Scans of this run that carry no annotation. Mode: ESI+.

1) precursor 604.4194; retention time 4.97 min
0-5%: 133.0847 177.1118 586.3893 604.4221. 5-20%: 89.0590 172.1386 585.3867. 20-50%: 602.4106. 50-100%: 171.1364.

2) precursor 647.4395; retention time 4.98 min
5-20%: 89.0584 133.0844 172.1398 629.4120 630.4155 647.4412. 50-100%: 171.1364.

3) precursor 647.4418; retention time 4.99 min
0-5%: 630.4104. 5-20%: 89.0585 133.0839 172.1387 629.4075 647.4420. 50-100%: 171.1362.

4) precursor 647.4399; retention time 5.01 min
5-20%: 89.0584 133.0847 172.1405 629.4086 647.4435. 50-100%: 171.1362.

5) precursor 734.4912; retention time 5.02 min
0-5%: 177.1080 215.1606 344.1354. 5-20%: 89.0571 133.0832 172.1396 343.1362 717.4527. 50-100%: 171.1362 734.4906.

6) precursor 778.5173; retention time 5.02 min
5-20%: 133.0846 145.0991 172.1379 337.2535 356.2646 374.2754 389.2687 392.2863. 20-50%: 309.2568 355.2618. 50-100%: 171.1367 373.2734 391.2825 778.5167.

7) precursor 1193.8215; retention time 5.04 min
0-5%: 415.2747 805.5555. 5-20%: 804.5474. 20-50%: 414.2690 803.5433. 50-100%: 413.2659.

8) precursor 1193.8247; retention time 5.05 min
0-5%: 415.2702 805.5487. 5-20%: 804.5466. 20-50%: 414.2682 803.5435. 50-100%: 413.2652.

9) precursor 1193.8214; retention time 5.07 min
0-5%: 415.2718 805.5488. 5-20%: 804.5449. 20-50%: 414.2683 803.5436. 50-100%: 413.2650.

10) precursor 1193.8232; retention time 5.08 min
0-5%: 805.5480. 5-20%: 411.2478 415.2719 804.5446. 20-50%: 414.2690 803.5442. 50-100%: 413.2657.

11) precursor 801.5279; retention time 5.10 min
0-5%: 391.2831 799.5128 801.5299. 5-20%: 414.2683. 20-50%: 412.2535 413.2645. 50-100%: 411.2498.

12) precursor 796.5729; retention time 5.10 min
0-5%: 408.3072. 5-20%: 325.2515 353.2458 372.2606 373.2703 390.2715 391.2819 407.2980 413.2640. 20-50%: 371.2566 389.2679 406.2943 412.2533. 50-100%: 411.2497.

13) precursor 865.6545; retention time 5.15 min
5-20%: 191.1781 307.2432 353.2471 354.2488 372.2604 423.3596 442.3728 460.3853. 20-50%: 325.2505 390.2709 441.3690 459.3831. 50-100%: 371.2568 389.2658.

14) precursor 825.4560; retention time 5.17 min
0-5%: 353.2485 432.2422 440.1995. 5-20%: 119.0849 147.1137 325.2515 326.2463 371.2578 389.2663 390.2662 416.2127 439.1941. 20-50%: 438.1958. 50-100%: 437.1924.

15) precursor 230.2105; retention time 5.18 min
5-20%: 87.0437 157.0582 159.0788 184.2095 189.1223 194.2353 203.2160 212.1927 213.1995. 50-100%: 202.2130 230.2114.

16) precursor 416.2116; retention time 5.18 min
0-5%: 91.0308 108.0886 118.8934 161.1287 197.1313 232.9543 391.1385 414.3093. 5-20%: 120.0874 129.0567 135.0774 136.0827 281.1362. 50-100%: 119.0834.

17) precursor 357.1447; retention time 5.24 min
5-20%: 115.0519 118.0859 153.0880 162.0089 174.0108 257.2215 263.2126 314.1830 315.1926 332.1987. 20-50%: 147.1146 207.1357 355.2698. 50-100%: 357.1460.

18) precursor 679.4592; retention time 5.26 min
0-5%: 89.0574 141.0841 199.1462 257.1943 259.1701 293.1798 349.1823 357.1488 415.2597 435.2018 484.9628 589.5013 676.5099. 50-100%: 679.4623.

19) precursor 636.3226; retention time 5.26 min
5-20%: 143.0847 157.0943 200.1510 257.1859 335.1581 497.2782 517.2482 560.2689 636.3194. 20-50%: 259.1626 557.2968 559.2764 579.2736. 50-100%: 199.1472.

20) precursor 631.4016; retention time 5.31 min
0-5%: 497.2746. 5-20%: 177.1265 199.1482 255.2057 257.1878 271.1602 273.2194 301.2119 321.2306 337.2338 393.2052 557.3081. 20-50%: 320.2279. 50-100%: 319.2253.

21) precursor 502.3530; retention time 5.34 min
5-20%: 121.0986 132.0993 133.0935 157.1071 167.1090 307.2444 326.2684 353.2473 367.2097 371.2472 484.3484 499.2856. 20-50%: 325.2507. 50-100%: 502.3543.

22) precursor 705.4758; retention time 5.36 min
0-5%: 147.1152. 5-20%: 195.1336 215.1773 247.1664 319.2325 339.2646 356.2668 374.2763 375.2864. 20-50%: 337.2530 358.2820. 50-100%: 355.2622 357.2770 373.2726.

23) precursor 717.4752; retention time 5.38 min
5-20%: 173.1315 199.1443 211.1465 241.1579 247.1672 338.2541 356.2653 375.2888 408.3067. 20-50%: 337.2520 374.2755. 50-100%: 355.2617 357.2770 373.2726.

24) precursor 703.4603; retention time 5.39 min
5-20%: 135.1151 213.1630 221.1526 247.1669 319.2377 338.2542 358.2807 375.2794. 20-50%: 337.2507 356.2662 374.2754. 50-100%: 355.2629 357.2771 373.2729.

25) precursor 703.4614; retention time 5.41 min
5-20%: 173.1306 213.1630 225.1614 319.2412 338.2523 339.2624 358.2797 375.2810. 20-50%: 337.2512 356.2669 357.2772 374.2767. 50-100%: 355.2605 373.2711.

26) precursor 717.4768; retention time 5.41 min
5-20%: 145.0976 147.1163 159.1171 185.1294 197.1276 213.1635 247.1665 338.2513 356.2652 374.2759. 20-50%: 337.2495 357.2772. 50-100%: 355.2612 373.2711.

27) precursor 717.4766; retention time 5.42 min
5-20%: 135.1136 147.1193 159.1144 173.1313 213.1637 227.1772 319.2425 338.2545. 20-50%: 337.2514 356.2645 357.2741 374.2744. 50-100%: 355.2598 373.2724.

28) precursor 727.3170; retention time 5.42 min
0-5%: 665.3335. 5-20%: 155.0835 159.1169 225.1576 415.2758 487.2291 547.2443 607.2705 668.2922. 20-50%: 414.2714 667.2972 725.3343. 50-100%: 413.2633 727.3143.

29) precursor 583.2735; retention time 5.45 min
5-20%: 87.0419 121.0983 147.1142 192.0632 201.1614 401.2207 461.2600 463.2283 469.1739 521.2707 524.2518. 20-50%: 523.2477 581.2963. 50-100%: 583.2719.

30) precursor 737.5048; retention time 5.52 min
0-5%: 89.0570 125.0941 197.1328 315.1875 369.1385 371.1649 499.2294 537.3192 649.4297 657.2920 657.3439 735.3127. 5-20%: 679.2809. 50-100%: 737.5020.

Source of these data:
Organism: Homo sapiens
Mass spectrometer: maXis
Study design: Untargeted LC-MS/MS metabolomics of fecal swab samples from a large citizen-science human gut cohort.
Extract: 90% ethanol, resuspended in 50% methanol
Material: feces
Clinical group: healthy
Title: AmericanGut3K dataset
